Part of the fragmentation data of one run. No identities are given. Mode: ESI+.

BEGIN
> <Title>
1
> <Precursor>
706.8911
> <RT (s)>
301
     peak_mz    intensity
    562.2860         1010
    561.2830         4834
    560.5016          910
    560.3007        10000
    399.1330          906
    398.1415         3081
    380.1769          653
END

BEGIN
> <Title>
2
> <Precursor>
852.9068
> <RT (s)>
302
     peak_mz    intensity
    709.4554          547
    708.3813         1864
    707.5984          925
    707.3740         7999
    706.3945        10000
    599.1418          542
    399.1561         1228
    398.1457         3202
END

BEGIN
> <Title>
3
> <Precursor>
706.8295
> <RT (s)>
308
     peak_mz    intensity
    704.4016          762
    562.2657          734
    561.2787         4158
    560.4347          793
    560.2676        10000
    399.1503         1365
    398.2949          457
    398.1471         3386
    380.1068          402
END

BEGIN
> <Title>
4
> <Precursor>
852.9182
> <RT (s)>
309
     peak_mz    intensity
    834.2059         2446
    805.2902         1602
    707.4008         6312
    706.3951        10000
    605.1182         1661
    604.3096         2455
    604.0624         1628
    603.1127         4714
    602.1911         1887
    601.1154         2033
    600.0977         3245
    599.2458         2362
    598.1735         2261
    398.1524         1694
END

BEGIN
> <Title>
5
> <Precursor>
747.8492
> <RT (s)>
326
     peak_mz    intensity
    731.3429         1310
    730.3495         3899
    729.3082        10000
    728.2567          481
    712.2350          550
END

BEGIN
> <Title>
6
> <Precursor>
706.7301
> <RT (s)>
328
     peak_mz    intensity
    688.3466         1970
    687.1916         3662
    678.2844         3086
    677.2598         3096
    676.2883         2720
    577.8031         2365
    561.2206        10000
    560.3796         3770
    560.1766         7988
    473.0291         4028
    442.9105         3093
    441.9584         7261
    399.1155         2084
    398.0939         4626
END

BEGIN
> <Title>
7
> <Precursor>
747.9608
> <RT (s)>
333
     peak_mz    intensity
    731.2738          993
    730.2936         4414
    729.4393         1111
    729.2938        10000
    728.3530          519
    712.3918          504
    711.3122         1376
    220.0622          624
END

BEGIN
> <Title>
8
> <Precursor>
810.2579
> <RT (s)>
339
     peak_mz    intensity
    793.3080          565
    792.3054          769
    791.2399          786
    560.1138         1338
    559.0956         2737
    558.0909        10000
    557.1697         1202
    556.1229         1516
    555.0459          476
    541.1118          842
    540.0951         1475
    512.1265          687
END

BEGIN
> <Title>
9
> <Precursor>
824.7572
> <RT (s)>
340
     peak_mz    intensity
    807.2468         3384
    806.3215         2727
    805.2625         2759
    574.0763         3557
    573.1006         6226
    572.0565         4451
    569.1113         2502
    560.2206         3960
    559.0779         4009
    558.0491        10000
    556.1440         2751
    542.1040         3853
    541.1088         2676
    529.1569         2708
END

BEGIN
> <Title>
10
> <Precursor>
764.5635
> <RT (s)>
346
     peak_mz    intensity
    747.2630         1779
    746.2867         1840
    745.2903         2375
    544.1017          662
    543.1318         3630
    542.1671        10000
    525.0747          522
    524.1085         1099
    510.0630          458
    502.1931          453
    501.1345          577
    500.1242         1727
    482.0706          580
END

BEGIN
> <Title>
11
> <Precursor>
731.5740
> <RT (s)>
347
     peak_mz    intensity
    714.3240         3860
    713.3244        10000
    712.3311         1423
    696.2767          403
    695.3077          519
    677.3064          428
END

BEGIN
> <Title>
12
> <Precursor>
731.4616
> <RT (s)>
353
     peak_mz    intensity
    715.2503         1005
    714.2892         7158
    713.3500        10000
    712.3813          515
    712.2242         3145
    696.3430         1177
    695.4890          442
    695.2334         1047
    664.3453          717
    648.2961          789
    634.1469          477
    623.4592          626
    568.0657          605
    462.9605          576
END

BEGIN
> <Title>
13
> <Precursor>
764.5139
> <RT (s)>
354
     peak_mz    intensity
    748.3060         2659
    747.2074         3481
    746.2842         7544
    745.9968         2410
    745.3229        10000
    730.3326         1893
    729.2115         3967
    728.2943         6191
    710.3288         3809
    686.1986         1881
    663.1165         2036
    542.1536         9873
    500.0713         3523
    320.8656         1866
END

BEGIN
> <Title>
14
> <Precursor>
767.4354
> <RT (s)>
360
     peak_mz    intensity
    751.3941        10000
    750.3275         5620
    749.3380         7090
    748.2737         3286
    733.4902          984
    731.2028         2871
    709.2495         1152
    697.0546          992
    694.1353         1313
    689.3030         1048
    679.2607         1832
    607.2290         1281
    568.0253         1217
    540.2721         1487
END

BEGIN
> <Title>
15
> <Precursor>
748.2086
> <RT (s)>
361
     peak_mz    intensity
    731.2878         2137
    730.2996         4783
    729.2977        10000
    728.2471         3643
    713.3323          995
    712.3079         3591
    711.3267         3557
    693.3380          707
    688.2338         1187
    687.2032         1079
    686.2350          739
    670.2402         1520
    669.2838         1611
    463.9619         1870
END

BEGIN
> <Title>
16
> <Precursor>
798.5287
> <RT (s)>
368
     peak_mz    intensity
    781.3719         1541
    780.3071         1194
    779.3492         3345
    737.2218         1098
    561.0433         1119
    560.0981         3103
    559.1650         1462
    553.1321         2100
    552.1564         2483
    550.1154        10000
    542.1583         1292
    529.0371         1288
    528.0306         1613
    498.0583         1615
END

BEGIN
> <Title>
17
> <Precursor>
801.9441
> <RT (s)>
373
     peak_mz    intensity
    570.1530         1987
    569.1265        10000
    568.2580         2642
    567.2833         4971
    566.4092          483
    526.1740          449
    525.2104          921
END

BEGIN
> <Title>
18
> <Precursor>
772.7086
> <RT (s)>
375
     peak_mz    intensity
    541.0425         1417
    540.1176         2827
    539.1035         8403
    538.0958         1534
    537.0891         1467
    511.1172         1914
    510.0501         3062
    509.0721        10000
    492.1460         1647
    435.0147         2771
    434.0166         2347
    433.0296         7285
    344.0060         1426
    218.1023         3286
END

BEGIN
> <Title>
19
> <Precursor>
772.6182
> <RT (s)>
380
     peak_mz    intensity
    755.3356          866
    754.2448         2974
    753.3200         3071
    735.2023          512
    714.3417          617
    567.2749          401
    540.1031         3223
    539.0547        10000
    538.1122          753
    305.8686          541
END

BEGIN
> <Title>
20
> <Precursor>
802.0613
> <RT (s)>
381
     peak_mz    intensity
    785.2089         2849
    784.2499         4082
    783.4607         3530
    783.2524         5889
    782.4473        10000
    765.3005         2344
    743.2009         3613
    742.4846         2262
    644.0220         2214
    639.1796         2588
    591.3260         2856
    570.0968         2323
    567.1774         2479
    548.9932         2939
END

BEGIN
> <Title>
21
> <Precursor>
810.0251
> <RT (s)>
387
     peak_mz    intensity
    793.2921         4883
    792.3160         1630
    791.3389         5229
    790.2836        10000
    772.2458         3052
    763.3053         1874
    559.0186         3066
    558.1074         5947
    557.2030         4983
    556.0974         1902
    542.0305         2457
    540.1560         3088
    539.0471         1974
    512.8169         1476
END

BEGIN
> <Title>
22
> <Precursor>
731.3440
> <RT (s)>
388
     peak_mz    intensity
    714.3060         5234
    713.3248         9199
    712.3000        10000
    711.3552         1296
    697.2982          800
    696.2917         1516
    695.2277          515
    670.3162          946
    664.3284          403
END

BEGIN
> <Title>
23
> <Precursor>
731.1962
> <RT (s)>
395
     peak_mz    intensity
    714.3062         3367
    713.3053         7324
    712.2945        10000
    711.3636         6226
    694.2361          453
    642.1783          493
END

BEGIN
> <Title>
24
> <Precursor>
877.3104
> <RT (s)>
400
     peak_mz    intensity
    860.2642         3245
    859.4651         2230
    859.2607         6831
    858.5259          762
    858.3147         3335
    857.3250         1526
    841.1875          845
    626.2199         1011
    625.0064          834
    624.2393         1160
    623.1727         1272
    568.0302         1176
    379.0150         2336
    378.0306        10000
END

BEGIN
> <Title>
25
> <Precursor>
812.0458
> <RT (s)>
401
     peak_mz    intensity
    795.3605         1589
    794.2881         3376
    793.2990         4175
    792.8557         1361
    792.2842         8823
    752.3951         3091
    561.0878         5347
    560.1239        10000
    559.1407         5132
    558.0779         4885
    543.1514         1156
    542.0973         4792
    541.0211         1320
    540.0806         2063
END

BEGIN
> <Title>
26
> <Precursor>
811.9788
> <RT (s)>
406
     peak_mz    intensity
    795.3068         2075
    794.3326         5171
    792.3134         5171
    753.3074         2964
    752.4102         2639
    734.3246         1716
    561.0798        10000
    560.0706         5850
    559.1846         5645
    558.1514         2690
    543.0824         2803
    542.0687         3333
    541.0858         3198
    540.0643         2520
END

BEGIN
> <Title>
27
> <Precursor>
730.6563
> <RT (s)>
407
     peak_mz    intensity
    714.2985         1611
    713.2974         4487
    712.2823        10000
    711.3442         1248
END

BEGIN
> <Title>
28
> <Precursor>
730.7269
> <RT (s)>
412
     peak_mz    intensity
    714.2870         1530
    713.2416         5005
    712.3168        10000
END

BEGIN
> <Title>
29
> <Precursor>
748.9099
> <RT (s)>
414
     peak_mz    intensity
    732.3484          403
    731.2501         4204
    730.3260        10000
    713.3145         2856
    712.3643         4966
END

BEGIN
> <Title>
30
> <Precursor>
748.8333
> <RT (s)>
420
     peak_mz    intensity
    732.3309          994
    731.2911         4033
    730.2944        10000
    729.3582         4133
    714.2461          652
    713.2853         1412
    712.2744         3701
    711.3111          866
    527.1938          646
END

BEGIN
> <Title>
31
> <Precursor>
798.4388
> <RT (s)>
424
     peak_mz    intensity
    781.3745         2054
    780.3353         6221
    779.3503         6655
    778.4100        10000
    761.3484          870
    760.3185         1769
    653.3364          417
    652.2682          833
    634.2232          506
END

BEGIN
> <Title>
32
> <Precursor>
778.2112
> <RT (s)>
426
     peak_mz    intensity
    761.3039         4656
    760.3174        10000
    759.3546         1506
    758.3447         3228
    743.2370         1040
    742.3038         1052
    731.3157         1721
    730.2670         2634
    701.2607          994
    700.2441         1194
    543.0511         1205
    542.1678         1158
    526.1144         1501
    278.0436         1017
END

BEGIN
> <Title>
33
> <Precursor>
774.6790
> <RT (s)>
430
     peak_mz    intensity
    758.3541         1006
    757.3297         5225
    756.3621        10000
    755.4582          462
    739.3985          495
    697.2864          544
    696.3428         1050
    495.1648          678
    278.0645          895
END

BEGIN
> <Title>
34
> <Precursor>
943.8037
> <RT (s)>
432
     peak_mz    intensity
    926.5135         4841
    925.4994         8354
    908.5289         2769
    907.5365         5649
    866.5157         3479
    865.4975         6313
    848.5046         2273
    847.4884         2305
    674.1711         3083
    656.3031         2883
    597.2234         3696
    596.2315        10000
    468.0707         2131
    467.1190         4802
END

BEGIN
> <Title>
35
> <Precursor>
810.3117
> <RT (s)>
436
     peak_mz    intensity
    792.2104         1338
    791.8794         1599
    791.3300         1525
    790.8878          781
    790.6937         1089
    790.3429          958
    775.0656          699
    774.1862         3760
    773.3845         1547
    559.1080          786
    558.0834         3655
    557.7410          830
    497.0701         2710
    496.0830        10000
END

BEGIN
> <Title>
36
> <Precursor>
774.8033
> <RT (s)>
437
     peak_mz    intensity
    758.3340         1464
    757.3257         5381
    756.3289        10000
    755.2869          597
    738.3328          499
    713.3918          421
    697.2775          757
    696.3286         1345
    684.3245          449
    497.0905          727
    496.1040         3757
    495.1118         1838
    278.0591         1455
END

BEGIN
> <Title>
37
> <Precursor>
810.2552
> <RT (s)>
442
     peak_mz    intensity
    794.4230         4036
    792.2992        10000
    791.3377         7129
    790.3207         8833
    775.3159         2437
    774.1603         7710
    767.3185         6479
    750.3669         4114
    730.3529         2727
    558.0914         6455
    556.1190         2384
    497.0390         3589
    496.0495         9785
    262.1051         3740
END

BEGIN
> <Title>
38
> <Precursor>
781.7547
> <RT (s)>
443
     peak_mz    intensity
    765.3644         1536
    764.3599         5444
    763.3676        10000
    762.4255         1398
    737.4579          800
    736.3404         1890
    735.4053         3669
    718.3898         2325
    717.3563         4463
    704.3043          837
    703.3593          801
    657.2559          985
    587.2499          801
    495.1166         1621
END

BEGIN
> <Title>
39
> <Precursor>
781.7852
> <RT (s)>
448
     peak_mz    intensity
    765.3708         3071
    764.3673         9966
    763.3376        10000
    762.4016         5718
    746.3432         1963
    736.3973         2120
    735.3467         3049
    732.3109         3159
    720.3583         1724
    717.3939         2761
    704.2672         1776
    703.3725         1669
    281.0526         1390
    280.1047         2710
END

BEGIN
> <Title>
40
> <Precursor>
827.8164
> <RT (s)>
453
     peak_mz    intensity
    811.3871          905
    810.6533          815
    810.4005         1688
    809.4702         1761
    808.3288         2949
    768.4825          922
    767.3095         1404
    766.3844          941
    750.3325         1044
    426.9091         2278
    425.9211        10000
    425.0095         5483
    357.8962         1899
    339.8719         1001
END

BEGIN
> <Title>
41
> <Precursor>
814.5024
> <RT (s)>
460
     peak_mz    intensity
    797.3091         2034
    796.3582         3823
    795.4974         1891
    794.4686         4841
    779.3379         2612
    778.3083         7725
    755.2883         3472
    754.3022        10000
    753.2407         2026
    752.3560         2275
    737.4058         1997
    724.2949         4224
    652.2247         2013
    634.3052         2322
END

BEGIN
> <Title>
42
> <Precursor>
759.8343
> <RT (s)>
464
     peak_mz    intensity
    743.3406          777
    742.3951          944
    741.3678         1669
    740.2730          452
    698.3746          497
    688.4472          508
    687.3407         1910
    686.3570         3220
    658.3765          500
    536.1196         1621
    535.1849         4302
    494.1003         1599
    279.0407         2200
    278.0728        10000
END

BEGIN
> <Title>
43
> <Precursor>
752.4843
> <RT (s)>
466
     peak_mz    intensity
    736.4515          903
    736.2419         1860
    735.3670         6377
    734.4081         4116
    733.3352         1970
    718.3099         1089
    716.4067          923
    693.3870         3906
    692.3644        10000
    691.2434          919
    675.4520         1812
    674.3060         1632
    513.1014         1151
    262.0490         1056
END

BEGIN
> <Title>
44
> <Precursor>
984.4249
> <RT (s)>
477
     peak_mz    intensity
    570.1586         1438
    437.9720         1268
    436.9926        10000
END

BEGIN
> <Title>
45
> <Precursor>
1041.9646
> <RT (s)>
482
     peak_mz    intensity
   1025.5901         4595
   1024.6389         5327
   1023.6443         9561
   1022.6266         4023
   1021.6152         7031
   1012.6049         2986
   1011.6027         6084
   1010.6175         5352
   1009.6592        10000
   1001.6733         1392
    778.3928         2032
    555.1506         1586
    406.1068         1135
    405.1233         3953
END

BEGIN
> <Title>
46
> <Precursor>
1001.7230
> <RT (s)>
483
     peak_mz    intensity
    984.5989         1636
    983.5974         3164
    982.5891         1144
    981.6098         2371
    980.5985          957
    955.5970          445
    513.1376          654
    512.1208         2795
    511.1100        10000
END

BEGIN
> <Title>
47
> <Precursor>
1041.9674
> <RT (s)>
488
     peak_mz    intensity
   1027.6465          902
   1026.5944         1153
   1025.6254        10000
   1024.6030         3833
   1023.6190         6777
   1022.6170         3149
   1021.6674         6450
   1011.6260         3047
   1010.6099         4150
   1009.6113         7559
   1007.7038         1105
    997.6158         2074
    778.3766         1581
    405.1143         2173
END

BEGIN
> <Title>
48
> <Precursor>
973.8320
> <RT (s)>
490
     peak_mz    intensity
    957.5667         1962
    956.5245         7046
    955.5897        10000
    954.5858          676
    953.6637          984
    939.5560          691
    938.5200         1744
    937.5552         2859
    749.3629          490
    734.3333          643
    733.3627          863
    498.1432          526
    497.1492          753
    437.0006          520
END

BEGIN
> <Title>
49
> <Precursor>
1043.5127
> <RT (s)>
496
     peak_mz    intensity
   1027.6145          777
   1026.5930         6416
   1025.6426        10000
   1024.6526         2225
   1023.7408         3262
   1022.6663          852
   1021.6859          818
   1011.6675          823
   1010.6485          553
   1007.6298          837
    998.6644         1957
    997.6533         2773
    865.4467          803
    405.0443          612
END

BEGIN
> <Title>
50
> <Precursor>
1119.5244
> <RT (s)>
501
     peak_mz    intensity
   1100.5851          426
   1081.6445          729
    572.1576         1326
    571.1702        10000
    570.2670         1164
    569.2537          461
    553.1940          679
    511.1043          685
    493.0789          412
END

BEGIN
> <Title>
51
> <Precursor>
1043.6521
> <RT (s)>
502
     peak_mz    intensity
   1026.6110         6460
   1025.6212        10000
   1024.6766         3416
   1023.6877         5186
   1022.6821         2180
   1021.6441         2681
    998.6673         1702
    997.6608         3408
    865.4686         1428
    557.1731         1609
    507.1960         1520
    506.2247         3447
    492.1162         4216
    405.0422         1539
END

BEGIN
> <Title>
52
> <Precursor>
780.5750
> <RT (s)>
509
     peak_mz    intensity
    763.3928         4602
    762.4109        10000
    761.4709         1307
    760.3622         1815
    721.3826         3218
    720.3432         1272
    703.3160         2004
    651.3019         1554
    633.2094         1375
    469.1220         2030
    467.1011         1417
    451.1173         1281
    247.0611         1176
    234.0684         3013
END

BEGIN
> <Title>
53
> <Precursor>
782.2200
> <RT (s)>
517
     peak_mz    intensity
    765.3718         3008
    764.4171        10000
    763.3983         1562
    762.4265         1581
    722.3338          515
    721.3027          482
    703.3366          440
    529.1476         1932
    470.1777         1163
    469.1096         3582
    237.0236          700
    236.0624         4204
END

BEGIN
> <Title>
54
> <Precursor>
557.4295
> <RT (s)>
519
     peak_mz    intensity
    540.1028         2893
    539.1550        10000
    538.1600         1715
    537.4281          789
    497.0246          765
    486.8971          821
    481.8655         1230
    479.0538          539
    473.1467          970
    427.8999         1370
    306.9594          753
    248.0202          410
    230.9580          431
END

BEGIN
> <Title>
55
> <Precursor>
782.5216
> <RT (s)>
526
     peak_mz    intensity
    765.4052         4956
    764.3527         8130
    763.3706        10000
    762.4439         2360
    746.4418         1083
    745.3890         2905
    722.2790         1210
    721.2854         2384
    704.3581         1627
    703.3376         2947
    688.2294         1183
    486.1012         3127
    485.1364         5127
    236.0443         2003
END

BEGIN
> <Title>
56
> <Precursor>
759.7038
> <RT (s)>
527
     peak_mz    intensity
    743.3517         3923
    742.3784        10000
    741.4498         9072
    740.3772         5273
    687.4200         2313
    686.3535         5781
    669.3735         1075
    668.4316         1888
    664.4542         1078
    525.0801         1196
    518.2056          959
    507.1308         2142
    482.1158         1000
    262.0212         8037
END

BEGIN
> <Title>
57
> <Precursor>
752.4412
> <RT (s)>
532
     peak_mz    intensity
    736.4022         1520
    735.4172         5049
    734.4141        10000
    733.3529         5791
    732.4210         2146
    692.3685         1429
    691.3493         1837
    675.3738         2090
    674.3931         2358
    673.3421         1268
    648.2656          884
    622.1907         1702
    621.2905         3496
    603.1917          867
END

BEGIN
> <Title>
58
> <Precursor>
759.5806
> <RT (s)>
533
     peak_mz    intensity
    743.3785         2461
    743.2101         3342
    742.3286         7559
    741.4037        10000
    740.3710         9492
    715.2792         1600
    699.2147         2103
    698.3599         2253
    686.3785         3440
    525.2614         1880
    509.2219         2396
    507.1765         2277
    263.1743         2045
    262.0442         8096
END

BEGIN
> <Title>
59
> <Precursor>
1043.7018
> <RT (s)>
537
     peak_mz    intensity
   1026.5537         4226
   1025.5837         8066
   1024.6050         2915
   1023.6362         4592
   1022.6619         1487
   1021.6273         1497
    998.6395         2313
    997.6492         3528
    865.4949         1216
    571.2292         1278
    556.2130         1991
    555.1459         5986
    510.0992         3481
    509.1043        10000
END

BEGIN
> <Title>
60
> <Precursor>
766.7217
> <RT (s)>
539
     peak_mz    intensity
    749.3524         2546
    748.3620         3955
    747.3827         4109
    730.4114         1409
    729.3760          990
    707.3456         3262
    706.3956        10000
    705.3095         1266
    690.3829          947
    689.3572         4277
    688.3893         8003
    687.3349          958
    671.3350         2230
    670.3364         3628
END

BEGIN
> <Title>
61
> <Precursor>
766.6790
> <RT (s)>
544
     peak_mz    intensity
    749.3793         4485
    748.4504        10000
    747.5646          467
    530.1633          653
    529.1605         2235
    470.1207         1164
    469.1275         4192
    220.1116         1069
END

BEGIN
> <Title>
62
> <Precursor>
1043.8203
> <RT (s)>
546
     peak_mz    intensity
   1027.5117          815
   1026.6804          706
   1026.5200         4836
   1025.5979         9492
   1024.6545         4392
   1023.5986        10000
   1013.6169          808
   1012.5332          651
   1011.4734          579
   1006.6136          828
    998.6384         1652
    997.5887         1484
    995.5509         1103
    780.3589          640
END

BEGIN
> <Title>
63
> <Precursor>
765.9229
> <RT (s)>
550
     peak_mz    intensity
    749.3600         3398
    748.4312        10000
    747.3842         3118
    746.4525         5146
    706.3463         3660
    705.3583         4482
    704.3972         5986
    688.4019         3479
    687.3559         4038
    686.3610         7241
    485.1396         2854
    469.0928         4397
    467.0740         4243
    220.1433         2191
END

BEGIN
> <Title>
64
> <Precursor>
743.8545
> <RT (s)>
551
     peak_mz    intensity
    727.2642         1140
    726.4088         2400
    725.4861         1185
    724.3278         1104
    684.3582         1117
    683.3255         1166
    671.4232         1559
    670.3804         3125
    665.2141          883
    520.1478         2126
    519.1771         6128
    494.2561         1001
    263.0753         1588
    262.0588        10000
END

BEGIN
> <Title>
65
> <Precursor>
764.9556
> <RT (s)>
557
     peak_mz    intensity
    748.4444         3931
    747.3517         5879
    746.3530        10000
    745.3675         6284
    729.3453         2362
    728.3771         2418
    727.3570         5400
    720.3787         2729
    719.3978         3726
    709.3656         1899
    705.3929         2859
    704.4319         2134
    687.3428         2974
    686.3425         3838
END

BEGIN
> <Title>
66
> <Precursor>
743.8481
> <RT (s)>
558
     peak_mz    intensity
    727.2280         5352
    726.3613        10000
    725.2797          983
    724.3331         2090
    670.3824         1359
    525.2052          984
    520.1265          934
    519.2303         1677
    510.1968         1936
    509.1614         2876
    505.0205         1208
    504.0514         1990
    496.1965         2517
    262.0670         3982
END

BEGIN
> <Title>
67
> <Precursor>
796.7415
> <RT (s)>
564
     peak_mz    intensity
    780.3373         1599
    779.4236         5405
    778.3593         7822
    777.3445         7246
    761.4387         2961
    760.3309         5737
    759.3194        10000
    737.3924         2386
    736.3182         1826
    735.3015         1532
    719.4007         3525
    718.3487         7334
    701.3326         2375
    700.4073         2571
END

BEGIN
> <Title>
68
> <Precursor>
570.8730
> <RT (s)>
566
     peak_mz    intensity
    555.0560         1486
    554.1055         3899
    553.1585         7886
    552.3302        10000
    551.4094         2585
    551.2183         1996
    534.3895         3672
    488.8345         1505
    476.1156         1742
    369.0814         1639
    297.0530         1569
    282.0594         1837
    252.0004         1862
    167.8657         1527
END

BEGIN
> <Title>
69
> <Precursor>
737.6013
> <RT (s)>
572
     peak_mz    intensity
    721.3808         2213
    720.3991         5371
    719.4026        10000
    718.3964         2340
    703.3530          862
    701.3993         1033
    691.3369         1081
    677.3690         1141
    661.2444          745
    660.2876          729
    659.3309         1753
    498.1388          704
    497.1227         2622
    437.0160          947
END

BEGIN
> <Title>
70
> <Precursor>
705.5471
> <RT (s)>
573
     peak_mz    intensity
    689.3417         2822
    688.2957         8242
    687.2662         7153
    686.3218        10000
    671.3005         1824
    670.3251         3276
    669.3459         1971
    632.2849         3137
    621.1588         1262
    603.1910         1193
    602.2153         1877
    567.1773         1421
    467.0336         1743
    449.0208         1403
END

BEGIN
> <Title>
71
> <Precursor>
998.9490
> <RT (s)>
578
     peak_mz    intensity
    982.5934         1625
    981.5117         7065
    980.5493        10000
    979.5319         4680
    978.5963         2852
    977.5524         2671
    938.5435         1636
    937.5268         1073
    888.4761         1194
    887.4506         3320
    886.4492         5210
    762.3229         1250
    761.2974         1237
    743.2329         1918
END

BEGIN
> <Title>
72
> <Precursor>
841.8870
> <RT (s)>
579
     peak_mz    intensity
    825.4433         1271
    824.3619         2109
    823.4101         3638
    822.3829         1042
    807.4040         2450
    783.3976          668
    782.3939         4785
    781.4080        10000
    765.4008          870
    764.3699         3311
    763.3870         7373
    759.3677         2722
    746.3791         1608
    745.3906         2585
END

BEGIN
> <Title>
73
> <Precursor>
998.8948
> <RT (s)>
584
     peak_mz    intensity
    982.5646         2534
    981.5324         8101
    980.5525        10000
    979.5593         4160
    978.5558         2891
    967.5371          932
    963.5069         1169
    962.6068         1013
    961.5367         1312
    939.6411         1007
    763.3343          880
    761.2007         2417
    745.3197          958
    743.2695         1941
END

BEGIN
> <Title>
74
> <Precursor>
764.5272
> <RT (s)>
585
     peak_mz    intensity
    747.3551         4583
    746.4004         8257
    745.4033         1050
    729.3753         4893
    728.3984        10000
    704.3730          943
    703.3732         1787
    687.3970         2566
    686.3655         4041
    669.3645         1492
    668.3842         1888
    617.2920          927
    616.2650         1609
    541.1694         1378
END

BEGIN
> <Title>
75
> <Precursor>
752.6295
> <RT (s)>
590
     peak_mz    intensity
    735.3892         1860
    734.3480         4504
    692.3409         1796
    691.3420         2502
    674.3219         2382
    673.3148         1936
    656.3055         1836
    622.2081         1609
    621.2386         4673
    596.2544         2186
    595.2567         5464
    579.2324         4424
    578.2566        10000
    577.2726         3357
END

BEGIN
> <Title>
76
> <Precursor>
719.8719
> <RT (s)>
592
     peak_mz    intensity
    703.3090         1949
    702.3260         3997
    701.3312         2360
    685.3380          493
    684.3163          889
    677.3586         1183
    676.3366         4119
    675.3727        10000
    649.2015          579
    577.1729          439
    497.0930          400
    455.0789         1455
    437.1055          750
END

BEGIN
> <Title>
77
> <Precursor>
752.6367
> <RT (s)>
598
     peak_mz    intensity
    736.3413         2803
    735.4065         8818
    734.3638         4753
    733.3540         6621
    693.2759         2939
    692.2557         3193
    691.3188        10000
    674.3288         4189
    673.3276         8931
    622.2327         2578
    621.1733         5361
    603.2024         2871
    578.2047         5654
    577.1932         3115
END

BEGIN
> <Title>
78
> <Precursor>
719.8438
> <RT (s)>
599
     peak_mz    intensity
    703.3129         5659
    702.3375        10000
    701.3116         2098
    700.3917          914
    685.3595         1718
    684.3051         2448
    676.3874         1841
    675.3820         3000
    674.3206          547
    666.3224          637
    649.2937          800
    589.1214          743
    483.0618          883
    481.1189          552
END

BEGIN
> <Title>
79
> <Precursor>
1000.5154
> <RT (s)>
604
     peak_mz    intensity
    995.5733         1356
    983.6183         6284
    982.6208        10000
    981.5457         4524
    980.6031         5146
    979.5695         2252
    964.5940         1567
    869.4407         1697
    763.3069         3149
    745.2881         3643
    727.2980         3049
    685.3536         2042
    661.2486         1588
    643.1842         2424
END

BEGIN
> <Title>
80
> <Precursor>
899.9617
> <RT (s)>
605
     peak_mz    intensity
    883.4880         2261
    882.4763         6445
    881.4389         7891
    880.6683         5303
    880.3710         3826
    873.5931         2371
    839.3185         2440
    682.3481         2485
    681.2903         4360
    680.3363         8325
    621.2303         4175
    610.3014         2896
    276.0354        10000
    262.0676         2527
END

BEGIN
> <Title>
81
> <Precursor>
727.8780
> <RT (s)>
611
     peak_mz    intensity
    711.2990         6235
    710.4547          895
    708.2667          945
    691.3237         1281
    511.1411         2554
    510.1913        10000
    467.1742         1420
    466.1798         4849
    422.1577          782
    292.9806         1168
    265.0274         5039
    246.1029         2261
    244.0696          854
    218.1021         3262
END

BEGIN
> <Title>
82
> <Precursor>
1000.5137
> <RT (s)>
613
     peak_mz    intensity
    983.6248         5527
    982.6005        10000
    981.6210         4573
    980.6008         4836
    979.5555         2007
    965.5177          922
    964.6081         1803
    963.5722          958
    939.6029         1124
    938.5904         1599
    886.5245          906
    780.3914         1692
    745.2976          967
    685.3465         1229
END

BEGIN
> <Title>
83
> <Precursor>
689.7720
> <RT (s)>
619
     peak_mz    intensity
    673.2603         3948
    672.3356         5220
    671.3123        10000
    670.3279         2080
    655.2333         2656
    654.3317         1604
    653.2606         3010
    619.2258         2808
    605.2705         4250
    603.2903         1499
    467.0702         2771
    465.0101         2352
    451.0970         1975
    449.0852         2272
END

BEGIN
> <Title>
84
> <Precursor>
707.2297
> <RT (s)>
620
     peak_mz    intensity
    691.3759         1538
    690.2775         3176
    689.3148        10000
    688.2969         8618
    687.3126         7974
    672.3140         2393
    671.3261         7002
    670.3620         8242
    669.3023         1691
    653.3242         1683
    645.3411         1624
    484.0749         1564
    483.0265         6318
    465.0888         2661
END

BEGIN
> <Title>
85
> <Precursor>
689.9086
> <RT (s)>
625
     peak_mz    intensity
    673.2833         5771
    672.3054          811
    671.3132         1857
    670.3282          803
    655.3141        10000
    653.2921          480
    637.3457          641
    632.2627          476
    615.1883          579
    605.2603          634
    467.0071          618
    465.0129          433
    451.0592         3772
    449.0844          823
END

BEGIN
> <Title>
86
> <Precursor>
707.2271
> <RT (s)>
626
     peak_mz    intensity
    690.3449         3545
    689.3266         8457
    688.3068        10000
    687.2982         5171
    677.4021          949
    672.3395         1985
    671.3087         4333
    670.3372         6523
    669.2607          946
    633.2542         1091
    624.2147         1070
    623.2759         1272
    506.1016         1153
    483.0328         2739
END

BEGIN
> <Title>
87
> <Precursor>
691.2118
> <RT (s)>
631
     peak_mz    intensity
    674.3221         4082
    673.2913        10000
    671.3426         2426
    660.4317         1170
    656.2861         3159
    655.3201         7759
    653.3031         1255
    467.0238         1233
    465.0031         1252
    454.1729         2286
    451.0534         3831
    449.0360         2578
    446.9760         1335
    410.1957         3645
END

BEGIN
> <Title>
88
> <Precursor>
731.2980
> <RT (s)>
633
     peak_mz    intensity
    715.3063         1517
    714.3302         4565
    713.3360        10000
    712.2774         2559
    711.2702         1282
    699.4936          891
    694.3541          994
    684.4349         2195
    673.2890         1777
    671.3433          895
    511.0369         1637
    495.0388          933
    466.1480          926
    219.1572          911
END

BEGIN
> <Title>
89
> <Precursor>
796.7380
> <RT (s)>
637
     peak_mz    intensity
    779.4158          843
    778.4297         2649
    761.4505          515
    760.4589          949
    736.4217          470
    720.3818          742
    719.3815         5522
    718.4631        10000
    701.4951          685
    700.4399         1246
END

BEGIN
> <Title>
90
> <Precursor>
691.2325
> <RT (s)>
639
     peak_mz    intensity
    675.3095          629
    674.2943         4026
    673.3243        10000
    672.3515         1236
    671.3672         2083
    655.3474         1376
    653.3125          615
    531.1750          695
    525.0646          485
    467.9917          934
    467.0165         2031
    452.0152         1068
    451.0760         5742
    449.0307         1484
END

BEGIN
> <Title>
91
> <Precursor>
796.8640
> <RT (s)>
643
     peak_mz    intensity
    779.3813         1332
    778.4244         3279
    761.4927          482
    760.3937          864
    720.3953         1147
    719.3856         5054
    718.4595        10000
    701.3643          618
    700.4017         1371
END

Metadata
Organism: Fungi
Instrument: amaZon X
Preparation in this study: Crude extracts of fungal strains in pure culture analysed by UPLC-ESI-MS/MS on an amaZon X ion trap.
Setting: root endosphere isolate
Method: UPLC-ESI-MS/MS, amaZon X
Material: crude extract of pure fungal culture
Data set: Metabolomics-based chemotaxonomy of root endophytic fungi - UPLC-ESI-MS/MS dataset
